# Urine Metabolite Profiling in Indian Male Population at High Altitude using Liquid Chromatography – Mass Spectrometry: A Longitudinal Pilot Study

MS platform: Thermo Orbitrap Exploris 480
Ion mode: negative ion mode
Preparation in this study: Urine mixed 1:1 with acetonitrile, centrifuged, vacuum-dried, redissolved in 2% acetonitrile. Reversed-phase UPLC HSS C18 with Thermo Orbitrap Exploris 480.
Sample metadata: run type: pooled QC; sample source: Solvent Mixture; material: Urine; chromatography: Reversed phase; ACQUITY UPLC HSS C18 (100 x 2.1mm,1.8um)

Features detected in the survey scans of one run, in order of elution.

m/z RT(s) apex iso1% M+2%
714.0326 211 1.7e6 - -
625.1531 212 3.5e6 25 -
128.0350 213 8.8e6 - -
515.1071 213 3.5e6 21 -
394.1338 213 3.3e6 - -
151.0607 213 2.5e6 - -
195.8101 214 1.2e7 - -
320.0644 214 3.7e6 - -
161.0814 214 2.1e6 - -
197.8072 215 1.5e7 - -
232.9751 215 1.2e7 - -
516.0910 215 2.3e6 - -
229.9761 215 2.0e6 - -
650.1740 215 1.9e6 - -
190.9814 216 8.2e6 - -
199.8042 216 7.8e6 - -
175.0605 216 2.5e6 - -
425.0643 216 2.1e6 - -
359.0540 216 2.0e6 - -
329.0866 216 1.9e6 - -
234.0431 216 1.9e6 - -
259.1289 217 1.8e6 - -
642.1272 219 8.2e6 28 -
143.0346 219 4.5e6 - -
873.1463 219 3.1e6 21 -
354.0816 219 1.8e6 - -
188.9886 220 6.2e6 - -
631.1111 220 2.4e6 - -
248.0589 220 2.3e6 - -
188.9797 220 2.1e6 - -
143.0709 220 1.8e6 - -
471.9972 220 1.7e6 - -
109.0293 221 1.1e7 7 -
417.1387 221 3.8e6 20 -
338.0870 221 3.2e6 19 -
181.0976 221 2.5e6 - -
664.1531 221 2.0e6 31 -
126.0306 222 7.4e6 - -
433.1334 222 6.9e6 29 -
341.0864 222 6.7e6 11 -
188.9912 222 2.4e6 - -
188.9811 222 2.4e6 - -
652.1894 222 2.0e6 26 -
153.0188 223 1.4e7 - -
119.0347 224 7.8e6 - -
303.0710 224 5.4e6 17 -
321.0816 224 3.9e6 - -
142.0505 224 2.9e6 - -
437.2124 225 3.3e6 - -
512.1866 225 2.8e6 - -
117.0555 226 6.6e6 7 -
498.2075 226 5.1e6 18 -
116.0715 226 4.7e6 8 -
189.9851 226 3.0e6 - -
159.0769 226 2.3e6 - -
595.1760 227 4.4e6 25 -
510.1168 227 4.2e6 20 -
145.0614 227 4.0e6 - -
499.1010 227 2.9e6 - -
273.0970 227 2.4e6 - -
377.0645 227 1.7e6 - -
623.1706 228 9.0e6 32 10
529.1656 228 7.3e6 25 -
475.1564 228 5.7e6 - -
809.2706 228 3.6e6 41 9
370.1353 228 2.8e6 - -
507.1337 228 2.6e6 - -
263.0585 228 2.6e6 - -
175.0241 229 3.6e6 - -
275.1127 229 3.4e6 - -
125.0241 229 3.2e6 - -
187.0606 229 2.6e6 - -
539.1245 229 2.3e6 29 -
687.1391 229 1.7e6 28 -
128.0350 230 7.6e6 - -
230.9960 230 4.8e6 10 -
245.1133 230 3.3e6 13 -
329.0802 230 3.3e6 - -
127.0146 230 2.6e6 - -
246.0068 230 1.8e6 - -
288.1442 231 4.0e6 - -
249.0065 231 3.2e6 - -
227.1029 231 2.9e6 - -
145.0502 231 2.5e6 - -
458.0810 231 2.5e6 - -
217.0709 231 2.4e6 - -
366.0204 231 2.3e6 - -
632.2173 231 1.9e6 - -
445.0972 231 1.9e6 18 -
477.1232 232 8.9e6 19 -
483.1966 232 8.5e6 26 -
231.0865 232 4.5e6 - -
355.0882 232 3.6e6 - -
377.1075 232 2.7e6 18 -
538.1183 232 2.5e6 - -
233.1021 232 1.7e6 - -
293.0326 233 3.1e6 - -
308.0764 233 3.1e6 18 -
278.0693 233 2.4e6 - -
164.0347 233 2.3e6 - -
273.1082 233 2.3e6 - -
252.0035 233 1.7e6 - -
389.0976 234 1.5e7 18 -
425.1914 234 7.6e6 21 -
150.0556 234 7.3e6 - -
411.0794 234 6.5e6 16 -
461.1678 234 5.8e6 23 36
815.2964 234 3.4e6 - -
252.0980 234 3.3e6 - -
372.0921 234 2.9e6 - -
176.9857 234 2.7e6 - -
266.0694 234 2.4e6 - -
337.1394 234 1.9e6 - -
357.0814 234 1.8e6 - -
313.0918 235 6.9e6 16 -
359.1558 235 2.9e6 14 -
293.1496 235 2.6e6 - -
216.0870 235 2.3e6 - -
286.0381 235 1.9e6 - -
587.2437 236 7.5e6 - -
137.0240 236 6.0e6 - -
274.0922 236 4.3e6 - -
782.2962 236 3.2e6 - -
169.0136 236 1.8e6 - -
313.0554 236 6.6e6 11 11
318.0278 236 5.7e6 18 -
113.0242 236 3.6e6 - -
670.1603 236 3.3e6 - -
149.0240 236 3.2e6 11 -
239.9963 236 3.0e6 - -
735.1841 236 2.7e6 - -
203.0012 236 2.3e6 - -
258.0068 237 9.6e6 12 -
119.0347 237 8.1e6 - -
327.0711 237 7.7e6 13 -
642.2495 237 6.4e6 - -
294.0643 237 6.4e6 - -
236.0780 237 4.9e6 - -
277.0013 237 3.9e6 11 -
234.9909 237 3.1e6 - -
574.0854 237 2.5e6 21 -
675.1326 237 1.9e6 - -
380.1197 238 4.3e6 - -
276.0901 238 2.7e6 - -
172.9908 238 1.8e6 - -
355.0882 239 7.3e6 - -
206.0451 239 3.5e6 - -
246.0974 239 3.3e6 - -
730.2176 239 1.9e6 - -
291.1075 240 2.5e6 - -
162.0224 240 2.3e6 - -
211.0829 241 1.1e7 8 -
259.0748 241 4.7e6 - -
623.1264 241 3.7e6 - -
1153.4360 241 3.6e6 64 -
288.1442 241 2.6e6 - -
395.0275 241 2.4e6 - -
295.1289 241 2.1e6 - -
145.0501 241 2.0e6 - -
389.1074 241 2.0e6 18 -
329.0866 241 1.9e6 - -
174.0224 241 1.8e6 - -
370.1128 242 4.3e6 20 -
435.1393 242 3.8e6 17 -
243.1228 242 2.1e6 - -
374.1554 242 2.1e6 - -
346.0909 243 1.1e7 12 37
315.0710 243 9.6e6 15 -
273.0970 243 3.2e6 - -
359.1558 243 1.7e6 - -
245.1133 244 1.4e7 11 -
668.2035 244 1.0e7 - -
308.0764 244 8.5e6 18 -
371.0968 244 6.5e6 - -
614.1929 244 5.3e6 28 -
304.0121 244 5.2e6 14 -
333.0815 244 3.5e6 16 -
607.0951 244 2.9e6 - -
271.0449 244 1.7e6 - -
419.1543 245 1.3e7 17 4
271.1290 245 1.0e7 12 -
619.0951 245 7.6e6 - -
531.2222 245 4.8e6 - -
665.1368 245 4.7e6 - -
603.2022 245 4.7e6 - -
275.0221 245 4.6e6 13 -
607.1496 245 3.6e6 - -
401.1073 245 3.2e6 19 -
445.0971 245 3.0e6 - -
549.1917 245 2.9e6 22 -
591.1004 245 2.2e6 - -
661.1601 245 2.1e6 - -
236.0919 245 2.0e6 - -
257.1021 245 2.0e6 - -
384.1648 245 1.7e6 - -
635.1267 246 5.2e6 - -
455.0484 246 4.9e6 14 -
777.2433 246 3.7e6 - -
425.0382 246 3.0e6 - -
379.0631 246 2.4e6 - -
737.1529 246 2.3e6 - -
327.0645 247 9.2e6 - -
198.0223 247 4.6e6 - -
686.1774 247 4.1e6 - -
685.1535 247 3.1e6 - -
171.0657 247 3.1e6 - -
480.0660 247 3.0e6 - -
127.0761 247 2.7e6 - -
274.0017 247 2.5e6 - -
279.0533 247 2.1e6 - -
387.0918 247 1.8e6 - -
143.0709 248 7.4e6 - -
234.9731 248 6.4e6 - -
161.0813 248 5.5e6 - -
272.1030 248 5.3e6 - -
407.0274 248 4.9e6 16 -
586.0851 248 3.4e6 - -
277.1282 248 2.1e6 - -
169.0500 248 1.8e6 - -
126.0306 249 6.8e6 - -
197.8071 249 4.8e6 - -
264.0901 249 4.4e6 - -
643.1290 249 3.6e6 - -
618.1114 249 3.3e6 - -
195.8101 250 8.7e6 - -
188.0921 250 8.7e6 11 -
275.1126 250 7.0e6 13 -
354.0817 250 5.2e6 14 -
360.1399 250 3.9e6 10 -
489.0261 250 3.9e6 - -
342.1293 250 3.3e6 - -
245.1385 250 2.8e6 - -
305.0804 250 2.7e6 - -
195.0405 250 2.4e6 - -
157.0501 250 2.1e6 - -
680.1844 250 2.0e6 26 -
203.0554 250 2.0e6 - -
300.1442 250 1.9e6 - -
290.0694 250 1.9e6 - -
355.0657 251 9.5e6 14 -
393.1387 251 5.8e6 19 -
126.0309 251 5.8e6 - -
521.0522 251 5.2e6 - -
327.0710 251 4.8e6 14 -
199.8042 251 4.7e6 - -
101.0606 251 4.4e6 - -
180.0659 251 3.8e6 - -
389.1068 251 3.5e6 - -
319.1388 251 3.4e6 - -
187.0969 251 3.4e6 - -
457.1558 251 3.4e6 - -
616.0957 251 3.3e6 - -
165.0426 251 2.8e6 - -
116.0351 251 2.8e6 - -
248.9701 251 2.6e6 - -
415.1231 251 2.6e6 - -
207.0768 251 2.1e6 - -
339.9789 251 2.1e6 - -
175.0605 251 2.0e6 - -
302.1234 251 1.9e6 - -
391.1233 251 1.7e6 - -
335.0431 252 1.2e7 15 -
313.0918 252 3.4e6 - -
197.0448 252 3.2e6 - -
123.0446 252 3.2e6 - -
632.1269 252 3.0e6 - -
232.0276 252 3.0e6 - -
173.0812 252 2.8e6 - -
265.0819 252 2.3e6 - -
508.0207 252 2.2e6 - -
326.9475 252 2.1e6 - -
524.0154 252 2.0e6 - -
566.1494 253 1.4e7 26 -
229.1185 253 8.1e6 - -
186.9812 253 7.3e6 - -
487.1008 253 6.7e6 21 -
392.0972 253 5.7e6 16 -
373.0762 253 3.6e6 - -
508.1441 253 2.8e6 - -
247.9904 253 2.6e6 - -
403.1230 253 2.5e6 - -
394.1338 253 2.1e6 - -
455.0749 253 2.0e6 - -
183.0292 253 1.9e6 - -
539.0991 253 1.8e6 - -
212.0015 254 8.2e6 12 -
399.0916 254 7.7e6 - -
119.0347 254 7.0e6 - -
371.0540 254 4.1e6 13 -
366.1292 254 3.4e6 - -
284.1241 254 3.1e6 - -
556.2016 254 1.8e6 - -
279.0975 255 1.5e7 13 -
366.0816 255 8.0e6 18 -
233.1022 255 7.4e6 - -
258.0068 255 6.1e6 - -
570.1807 255 5.6e6 - -
395.0274 255 5.3e6 - -
245.1134 255 5.0e6 - -
368.0101 255 4.2e6 - -
343.0657 255 4.2e6 - -
474.1500 255 4.0e6 35 -
368.0972 255 3.6e6 - -
311.0874 255 2.7e6 - -
227.1029 255 2.4e6 - -
563.1498 255 2.1e6 - -
244.9752 255 2.0e6 - -
297.1081 256 8.5e6 - -
175.0969 256 5.2e6 - -
141.0553 256 4.5e6 - -
243.1341 256 4.1e6 - -
357.0748 256 3.6e6 - -
371.0829 256 3.5e6 - -
373.1125 256 2.8e6 - -
153.0189 256 2.8e6 - -
277.1282 256 2.7e6 - -
174.9865 257 1.2e7 - -
123.0449 257 9.2e6 6 -
269.1133 257 6.3e6 - -
571.1865 257 5.6e6 - -
443.0498 257 4.5e6 - -
180.0281 257 3.6e6 - -
205.0168 257 3.1e6 - -
387.0917 257 2.5e6 - -
196.0491 257 2.5e6 - -
433.0066 257 2.4e6 - -
291.9944 257 2.3e6 - -
354.1292 257 2.1e6 - -
239.9963 258 1.4e7 8 -
181.9911 258 9.3e6 - -
151.0396 258 7.5e6 - -
300.0714 258 6.6e6 - -
173.9904 258 5.7e6 - -
377.1438 258 5.6e6 15 -
354.1181 258 2.7e6 - -
424.0553 258 2.5e6 - -
356.0974 259 4.7e6 - -
277.1184 259 3.5e6 - -
285.1446 259 1.8e6 - -
335.0431 260 8.5e6 - -
509.0409 260 8.0e6 - -
195.8101 260 7.0e6 - -
207.0325 260 4.7e6 - -
530.0955 260 4.6e6 29 -
371.0969 260 3.8e6 - -
275.1126 260 3.7e6 - -
219.0502 260 2.6e6 - -
463.1452 260 2.3e6 - -
127.0395 260 1.9e6 - -
495.1490 260 1.9e6 - -
277.0377 260 1.9e6 - -
169.0501 260 1.8e6 - -
594.0759 261 1.4e7 17 -
193.0346 261 1.0e7 12 -
246.0796 261 8.0e6 13 -
368.9706 261 6.6e6 16 -
501.0691 261 6.5e6 - -
346.9886 261 5.0e6 18 -
172.0974 261 3.4e6 - -
252.9472 261 3.2e6 - -
392.0464 261 2.8e6 - -
125.0241 261 2.5e6 - -
545.0952 261 2.3e6 - -
327.0710 262 1.5e7 12 -
167.0343 262 5.7e6 - -
357.0814 262 2.8e6 - -
650.1311 262 2.6e6 - -
550.1320 262 1.7e6 - -
230.9960 263 1.2e7 - -
254.1137 263 1.2e7 - -
328.0662 263 7.3e6 - -
284.1242 263 5.2e6 - -
593.1528 263 2.9e6 41 -
172.9972 263 2.8e6 - -
245.1385 263 2.7e6 - -
549.1265 263 2.5e6 - -
502.0636 263 2.2e6 - -
203.9964 263 2.0e6 - -
152.0110 263 2.0e6 - -
331.0594 264 9.9e6 - -
517.0638 264 7.5e6 22 -
626.1195 264 5.0e6 - -
687.1389 264 4.7e6 - -
270.0067 264 3.4e6 - -
481.1003 264 2.8e6 - -
668.1443 265 6.0e6 30 -
217.0168 265 5.9e6 - -
170.9752 265 5.9e6 - -
291.0169 265 5.0e6 - -
607.1251 265 4.1e6 - -
649.1499 265 3.2e6 - -
219.1229 265 2.8e6 - -
367.0356 265 2.5e6 - -
565.1002 265 2.5e6 - -
419.1115 265 2.1e6 - -
162.0225 266 8.8e6 - -
245.1134 266 6.5e6 - -
126.9856 266 6.2e6 - -
258.0068 266 5.1e6 - -
586.0850 266 5.0e6 40 -
